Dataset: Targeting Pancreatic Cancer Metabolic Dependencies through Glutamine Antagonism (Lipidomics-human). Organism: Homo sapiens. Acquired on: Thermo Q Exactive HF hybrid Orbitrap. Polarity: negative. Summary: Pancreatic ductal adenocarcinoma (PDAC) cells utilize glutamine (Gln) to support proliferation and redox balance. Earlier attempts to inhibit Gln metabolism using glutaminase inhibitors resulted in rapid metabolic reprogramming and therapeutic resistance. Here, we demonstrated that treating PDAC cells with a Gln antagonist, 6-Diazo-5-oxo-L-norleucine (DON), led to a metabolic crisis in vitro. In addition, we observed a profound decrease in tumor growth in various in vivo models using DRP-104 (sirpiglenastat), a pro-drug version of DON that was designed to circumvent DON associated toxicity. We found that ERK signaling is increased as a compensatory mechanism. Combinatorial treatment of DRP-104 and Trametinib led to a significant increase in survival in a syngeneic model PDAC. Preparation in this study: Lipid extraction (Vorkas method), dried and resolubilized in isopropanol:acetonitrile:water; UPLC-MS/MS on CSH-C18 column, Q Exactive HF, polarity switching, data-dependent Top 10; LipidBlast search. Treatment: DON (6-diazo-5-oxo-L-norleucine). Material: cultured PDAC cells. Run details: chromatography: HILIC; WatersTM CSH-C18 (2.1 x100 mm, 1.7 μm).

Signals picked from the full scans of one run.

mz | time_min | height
68.013 | 0.11 | 4.6e4
89.039 | 0.11 | 3.4e4
77.782 | 0.13 | 1.3e5
222.914 | 0.13 | 1.1e5
297.152 | 0.13 | 1.1e5
84.989 | 0.13 | 1.1e5
485.997 | 0.13 | 1.1e5
339.198 | 0.13 | 1.1e5
262.906 | 0.13 | 1.1e5
294.903 | 0.13 | 1.0e5
334.895 | 0.13 | 9.7e4
121.455 | 0.13 | 9.1e4
121.544 | 0.13 | 8.8e4
121.521 | 0.13 | 8.1e4
310.876 | 0.13 | 8.0e4
77.738 | 0.13 | 7.5e4
145.050 | 0.13 | 7.3e4
77.726 | 0.13 | 6.4e4
157.087 | 0.13 | 6.0e4
130.049 | 0.13 | 6.0e4
206.045 | 0.13 | 6.0e4
129.018 | 0.13 | 5.9e4
90.008 | 0.13 | 5.9e4
227.200 | 0.13 | 5.8e4
121.500 | 0.13 | 5.4e4
135.969 | 0.13 | 5.3e4
180.957 | 0.13 | 5.0e4
161.044 | 0.13 | 5.0e4
77.775 | 0.13 | 4.8e4
121.533 | 0.13 | 4.8e4
77.794 | 0.13 | 4.7e4
330.999 | 0.13 | 4.6e4
297.242 | 0.13 | 4.4e4
77.777 | 0.13 | 4.4e4
77.749 | 0.13 | 4.3e4
118.049 | 0.13 | 4.3e4
328.879 | 0.13 | 4.1e4
121.456 | 0.13 | 4.0e4
269.212 | 0.13 | 3.8e4
99.007 | 0.13 | 3.7e4
142.049 | 0.13 | 3.6e4
77.737 | 0.13 | 3.3e4
293.175 | 0.13 | 3.0e4
137.103 | 0.13 | 3.0e4
168.049 | 0.13 | 2.9e4
72.992 | 0.13 | 2.8e4
77.779 | 0.13 | 2.8e4
111.007 | 0.13 | 2.8e4
77.746 | 0.13 | 2.7e4
136.039 | 0.13 | 2.6e4
241.216 | 0.13 | 2.5e4
271.228 | 0.13 | 2.5e4
299.201 | 0.13 | 2.4e4
77.715 | 0.13 | 2.4e4
122.084 | 0.13 | 2.2e4
113.023 | 0.13 | 2.2e4
77.764 | 0.13 | 2.0e4
142.050 | 0.13 | 2.0e4
113.007 | 0.13 | 2.0e4
77.781 | 0.13 | 1.9e4
144.065 | 0.13 | 1.9e4
85.028 | 0.15 | 1.3e5
199.075 | 0.15 | 1.2e5
150.001 | 0.15 | 1.2e5
199.169 | 0.15 | 6.1e4
74.993 | 0.15 | 6.0e4
158.125 | 0.15 | 5.2e4
77.771 | 0.15 | 4.9e4
121.500 | 0.15 | 4.3e4
205.158 | 0.15 | 3.9e4
253.216 | 0.15 | 3.1e4
212.979 | 0.15 | 2.6e4
164.071 | 0.15 | 2.4e4
120.068 | 0.15 | 2.3e4
129.091 | 0.17 | 1.2e5
135.044 | 0.17 | 7.8e4
110.035 | 0.17 | 6.3e4
239.058 | 0.17 | 5.3e4
94.028 | 0.17 | 4.5e4
130.086 | 0.17 | 3.1e4
103.039 | 0.17 | 2.9e4
247.169 | 0.17 | 2.9e4
223.027 | 0.17 | 2.9e4
151.038 | 0.17 | 2.6e4
261.185 | 0.17 | 2.4e4
148.960 | 0.17 | 2.3e4
264.159 | 0.17 | 2.3e4
72.008 | 0.17 | 2.2e4
92.020 | 0.21 | 9.2e4
91.037 | 0.21 | 5.8e4
96.008 | 0.21 | 5.1e4
171.102 | 0.21 | 2.8e4
115.039 | 0.23 | 8.1e4
169.097 | 0.23 | 5.7e4
93.017 | 0.23 | 5.5e4
74.024 | 0.23 | 4.2e4
121.479 | 0.23 | 3.8e4
121.523 | 0.23 | 3.6e4
71.013 | 0.23 | 2.6e4
180.958 | 0.23 | 2.0e4
157.050 | 0.28 | 3.7e4
121.501 | 0.28 | 2.3e4
112.071 | 0.30 | 8.5e4
112.029 | 0.30 | 7.1e4
91.036 | 0.30 | 5.6e4
93.018 | 0.30 | 5.4e4
94.036 | 0.30 | 2.4e4
91.005 | 0.32 | 4.7e4
121.039 | 0.34 | 2.9e4
165.040 | 0.34 | 2.6e4
82.029 | 0.37 | 1.1e5
106.059 | 0.37 | 1.0e5
169.097 | 0.37 | 5.9e4
171.138 | 0.37 | 4.6e4
121.479 | 0.37 | 4.4e4
121.524 | 0.37 | 3.6e4
162.065 | 0.37 | 3.3e4
77.750 | 0.37 | 2.5e4
235.169 | 0.37 | 2.2e4
147.066 | 0.39 | 8.7e4
107.024 | 0.39 | 3.8e4
111.055 | 0.39 | 2.3e4
77.783 | 0.39 | 2.0e4
106.021 | 0.41 | 1.0e5
121.478 | 0.41 | 3.4e4
108.039 | 0.41 | 2.2e4
134.046 | 0.43 | 5.5e4
77.749 | 0.43 | 3.3e4
77.771 | 0.43 | 3.0e4
121.501 | 0.43 | 2.8e4
115.075 | 0.43 | 2.6e4
196.935 | 0.43 | 2.0e4
190.073 | 0.46 | 4.8e4
146.024 | 0.46 | 3.9e4
143.107 | 0.48 | 4.5e4
108.019 | 0.50 | 8.5e4
173.082 | 0.50 | 6.7e4
149.045 | 0.50 | 6.6e4
202.073 | 0.50 | 4.2e4
111.055 | 0.50 | 4.0e4
183.066 | 0.50 | 3.6e4
117.019 | 0.50 | 3.5e4
133.059 | 0.50 | 3.3e4
77.749 | 0.50 | 3.2e4
133.040 | 0.50 | 2.5e4
173.045 | 0.50 | 2.4e4
164.082 | 0.50 | 2.2e4
211.074 | 0.50 | 2.2e4
109.060 | 0.50 | 2.1e4
169.051 | 0.50 | 2.0e4
162.066 | 0.52 | 8.3e4
107.015 | 0.52 | 6.7e4
212.093 | 0.52 | 3.9e4
119.060 | 0.52 | 3.6e4
160.050 | 0.52 | 3.1e4
146.034 | 0.52 | 2.7e4
165.078 | 0.52 | 2.5e4
77.738 | 0.52 | 2.4e4
196.062 | 0.52 | 2.2e4
201.088 | 0.52 | 2.0e4
77.772 | 0.55 | 2.9e4
107.933 | 0.55 | 1.9e4
156.942 | 0.57 | 5.2e4
113.054 | 0.57 | 3.4e4
121.501 | 0.57 | 2.3e4
258.920 | 0.57 | 2.2e4
77.783 | 0.57 | 2.0e4
125.898 | 0.57 | 2.0e4
135.970 | 0.59 | 2.0e4
107.056 | 0.61 | 5.7e4
144.056 | 0.64 | 5.4e4
184.061 | 0.64 | 3.7e4
111.055 | 0.64 | 3.5e4
134.071 | 0.64 | 3.0e4
68.013 | 0.66 | 1.2e5
162.067 | 0.66 | 1.2e5
96.055 | 0.66 | 1.1e5
189.077 | 0.66 | 1.0e5
144.055 | 0.66 | 9.6e4
116.024 | 0.66 | 9.3e4
213.088 | 0.66 | 9.1e4
172.062 | 0.66 | 9.0e4
149.046 | 0.66 | 8.2e4
198.077 | 0.66 | 8.2e4
187.062 | 0.66 | 8.2e4
216.088 | 0.66 | 7.6e4
184.062 | 0.66 | 7.3e4
158.047 | 0.66 | 7.1e4
202.072 | 0.66 | 6.5e4
108.055 | 0.66 | 6.4e4
160.051 | 0.66 | 6.3e4
225.088 | 0.66 | 6.3e4
134.071 | 0.66 | 6.2e4
214.072 | 0.66 | 6.0e4
190.072 | 0.66 | 5.9e4
183.067 | 0.66 | 5.7e4
138.066 | 0.66 | 5.5e4
228.088 | 0.66 | 5.3e4
146.071 | 0.66 | 5.3e4
162.077 | 0.66 | 5.3e4
121.523 | 0.66 | 5.2e4
200.094 | 0.66 | 5.1e4
94.040 | 0.66 | 5.1e4
174.077 | 0.66 | 4.9e4
93.008 | 0.66 | 4.9e4
201.077 | 0.66 | 4.8e4
173.046 | 0.66 | 4.7e4
119.060 | 0.66 | 4.7e4
138.066 | 0.66 | 4.7e4
173.083 | 0.66 | 4.6e4
161.045 | 0.66 | 4.6e4
77.749 | 0.66 | 4.5e4
211.072 | 0.66 | 4.4e4
160.062 | 0.66 | 4.3e4
196.061 | 0.66 | 4.1e4
135.055 | 0.66 | 4.1e4
243.099 | 0.66 | 4.0e4
135.066 | 0.66 | 4.0e4
117.020 | 0.66 | 4.0e4
200.056 | 0.66 | 3.9e4
187.073 | 0.66 | 3.9e4
204.088 | 0.66 | 3.9e4
146.035 | 0.66 | 3.9e4
188.057 | 0.66 | 3.8e4
156.056 | 0.66 | 3.8e4
161.046 | 0.66 | 3.7e4
203.093 | 0.66 | 3.6e4
174.067 | 0.66 | 3.5e4
77.772 | 0.66 | 3.5e4
97.039 | 0.66 | 3.5e4
185.082 | 0.66 | 3.5e4
229.083 | 0.66 | 3.4e4
230.103 | 0.66 | 3.3e4
151.061 | 0.66 | 3.2e4
160.061 | 0.66 | 3.2e4
205.072 | 0.66 | 3.1e4
164.081 | 0.66 | 3.1e4
237.088 | 0.66 | 3.0e4
121.456 | 0.66 | 3.0e4
161.083 | 0.66 | 3.0e4
104.024 | 0.66 | 2.9e4
158.072 | 0.66 | 2.9e4
188.094 | 0.66 | 2.9e4
252.099 | 0.66 | 2.9e4
161.082 | 0.66 | 2.8e4
67.029 | 0.66 | 2.8e4
170.047 | 0.66 | 2.8e4
155.035 | 0.66 | 2.8e4
79.029 | 0.66 | 2.8e4
169.052 | 0.66 | 2.8e4
191.092 | 0.66 | 2.8e4
142.040 | 0.66 | 2.6e4
119.024 | 0.66 | 2.6e4
117.045 | 0.66 | 2.6e4
119.024 | 0.66 | 2.5e4
267.099 | 0.66 | 2.5e4
255.099 | 0.66 | 2.4e4
176.057 | 0.66 | 2.4e4
77.738 | 0.66 | 2.4e4
199.075 | 0.66 | 2.4e4
199.072 | 0.66 | 2.3e4
218.103 | 0.66 | 2.3e4
164.046 | 0.66 | 2.3e4
242.103 | 0.66 | 2.2e4
146.054 | 0.66 | 2.2e4
84.019 | 0.66 | 2.2e4
172.051 | 0.66 | 2.2e4
135.067 | 0.66 | 2.1e4
158.071 | 0.66 | 2.1e4
193.073 | 0.66 | 2.1e4
227.104 | 0.66 | 2.1e4
197.082 | 0.66 | 2.1e4
127.050 | 0.66 | 2.1e4
176.082 | 0.66 | 2.1e4
240.089 | 0.66 | 2.1e4
174.065 | 0.66 | 2.0e4
143.035 | 0.66 | 2.0e4
253.083 | 0.66 | 2.0e4
152.045 | 0.66 | 2.0e4
98.034 | 0.66 | 2.0e4
224.093 | 0.66 | 2.0e4
213.077 | 0.66 | 1.9e4
185.082 | 0.68 | 4.4e4
210.077 | 0.68 | 4.0e4
174.078 | 0.68 | 3.9e4
239.104 | 0.68 | 3.9e4
179.056 | 0.68 | 3.4e4
156.055 | 0.68 | 3.0e4
187.061 | 0.68 | 2.9e4
162.078 | 0.68 | 2.9e4
77.750 | 0.68 | 2.6e4
165.076 | 0.68 | 2.6e4
151.062 | 0.68 | 1.9e4
146.071 | 0.70 | 6.8e4
107.055 | 0.70 | 6.6e4
172.062 | 0.70 | 6.1e4
107.015 | 0.70 | 5.6e4
89.013 | 0.70 | 4.2e4
200.093 | 0.70 | 3.8e4
158.045 | 0.70 | 3.3e4
132.083 | 0.70 | 2.2e4
188.056 | 0.70 | 1.9e4
188.939 | 0.73 | 3.1e4
106.020 | 0.75 | 1.2e5
94.962 | 0.75 | 3.2e4
82.029 | 0.77 | 5.7e4
68.013 | 0.77 | 3.3e4
108.056 | 0.79 | 3.3e4
121.501 | 0.79 | 2.1e4
252.100 | 0.79 | 2.1e4
194.905 | 0.82 | 3.1e4
157.122 | 0.84 | 9.7e4
154.947 | 0.84 | 5.0e4
106.020 | 0.86 | 1.3e5
162.959 | 0.86 | 9.8e4
190.072 | 0.86 | 5.1e4
189.078 | 0.86 | 4.4e4
116.933 | 0.86 | 4.1e4
121.480 | 0.86 | 3.7e4
77.773 | 0.86 | 3.2e4
121.502 | 0.86 | 2.6e4
77.739 | 0.86 | 2.2e4
486.008 | 0.86 | 2.2e4
77.784 | 0.86 | 2.1e4
107.015 | 0.93 | 5.0e4
107.056 | 0.93 | 4.5e4
190.073 | 0.93 | 4.0e4
121.479 | 0.93 | 2.9e4
107.024 | 0.93 | 2.8e4
169.097 | 0.95 | 6.4e4
121.521 | 0.95 | 2.9e4
113.054 | 0.95 | 2.0e4
162.067 | 0.97 | 5.0e4
121.028 | 0.97 | 3.7e4
77.771 | 0.97 | 3.4e4
107.933 | 0.97 | 3.3e4
170.996 | 0.97 | 2.1e4
77.749 | 0.97 | 2.0e4
199.169 | 0.97 | 2.0e4
121.499 | 0.97 | 1.9e4
239.140 | 0.97 | 1.9e4
146.965 | 1.00 | 2.2e4
122.966 | 1.02 | 4.7e4
135.970 | 1.02 | 3.6e4
188.939 | 1.02 | 3.1e4
143.107 | 1.02 | 2.5e4
194.905 | 1.04 | 3.0e4
147.067 | 1.09 | 5.7e4
180.957 | 1.11 | 2.2e4
121.028 | 1.13 | 2.9e4
77.770 | 1.13 | 1.9e4
114.935 | 1.15 | 9.4e4
156.942 | 1.15 | 6.7e4
121.477 | 1.20 | 3.6e4
82.029 | 1.22 | 4.5e4
94.963 | 1.22 | 3.2e4
91.005 | 1.22 | 2.6e4
112.984 | 1.24 | 3.7e4
121.477 | 1.24 | 2.3e4
169.097 | 1.27 | 6.4e4
91.036 | 1.27 | 2.6e4
119.060 | 1.29 | 2.4e4
159.067 | 1.31 | 4.0e4
188.938 | 1.31 | 3.6e4
107.933 | 1.36 | 3.9e4
135.970 | 1.36 | 2.3e4
156.942 | 1.38 | 9.5e4
196.935 | 1.38 | 2.0e4
106.020 | 1.45 | 1.1e5
136.050 | 1.45 | 1.0e5
108.038 | 1.45 | 4.8e4
173.082 | 1.45 | 3.4e4
119.060 | 1.45 | 2.8e4
107.055 | 1.50 | 4.9e4
77.750 | 1.50 | 2.7e4
116.024 | 1.50 | 2.6e4
187.062 | 1.50 | 2.2e4
77.772 | 1.50 | 2.0e4
106.060 | 1.52 | 1.3e5
77.770 | 1.52 | 2.2e4
77.748 | 1.52 | 2.0e4
122.035 | 1.54 | 1.3e5
159.066 | 1.54 | 1.2e5
150.066 | 1.54 | 1.2e5
90.008 | 1.54 | 1.1e5
134.035 | 1.54 | 1.0e5
123.055 | 1.54 | 9.8e4
106.020 | 1.54 | 9.7e4
175.062 | 1.54 | 7.3e4
172.062 | 1.54 | 6.8e4
162.066 | 1.54 | 6.3e4
190.073 | 1.54 | 4.7e4
107.015 | 1.54 | 4.5e4
107.024 | 1.54 | 3.9e4
202.073 | 1.54 | 3.6e4
121.520 | 1.54 | 3.4e4
174.078 | 1.54 | 3.3e4
160.051 | 1.54 | 2.9e4
211.072 | 1.54 | 2.9e4
156.056 | 1.54 | 2.5e4
